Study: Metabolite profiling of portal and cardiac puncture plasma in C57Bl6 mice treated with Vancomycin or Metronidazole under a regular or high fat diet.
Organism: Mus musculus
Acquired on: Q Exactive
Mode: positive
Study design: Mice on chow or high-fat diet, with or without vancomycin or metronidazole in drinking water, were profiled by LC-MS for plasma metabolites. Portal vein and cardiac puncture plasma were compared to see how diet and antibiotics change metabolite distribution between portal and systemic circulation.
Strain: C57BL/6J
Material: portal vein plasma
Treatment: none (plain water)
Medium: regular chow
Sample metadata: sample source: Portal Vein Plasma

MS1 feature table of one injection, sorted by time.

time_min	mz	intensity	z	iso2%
8.96	122.546	4.5e5	-	-
8.96	102.127	2.7e6	-	-
8.96	243.181	7.8e5	2	-
8.96	176.164	6.8e5	-	-
8.96	99.531	2.5e5	-	-
8.96	214.916	2.3e5	-	-
8.97	606.365	4.9e5	-	-
8.97	173.077	2.9e5	-	-
8.97	102.033	5.4e5	-	-
8.98	84.959	2.3e6	-	-
8.98	139.122	4.0e5	-	-
8.98	185.022	1.5e6	-	-
8.98	168.015	6.5e5	-	-
8.98	193.973	6.0e5	-	-
8.98	145.169	3.2e5	1	-
8.98	296.968	3.1e5	-	-
8.99	208.038	1.2e6	1	-
8.99	160.036	9.2e5	1	-
8.99	176.010	4.7e5	1	7
8.99	129.978	2.9e5	-	-
8.99	606.867	2.6e5	2	-
8.99	143.996	3.0e6	-	-
8.99	341.288	8.4e5	1	-
8.99	119.089	7.1e5	-	-
9.00	102.127	2.6e6	-	-
9.00	151.096	4.1e5	-	-
9.00	273.953	3.4e5	-	-
9.00	171.005	3.1e5	-	-
9.00	90.525	2.3e5	-	-
9.00	232.926	2.2e5	-	-
9.01	152.946	7.2e5	-	-
9.01	255.942	4.3e5	-	-
9.03	650.390	1.3e6	-	-
9.03	127.122	8.4e5	-	-
9.05	260.158	2.6e5	-	-
9.06	650.892	1.1e6	-	-
9.07	156.041	1.6e6	-	-
9.07	316.130	2.2e5	-	-
9.07	244.200	2.2e5	-	-
9.07	273.119	1.2e6	-	-
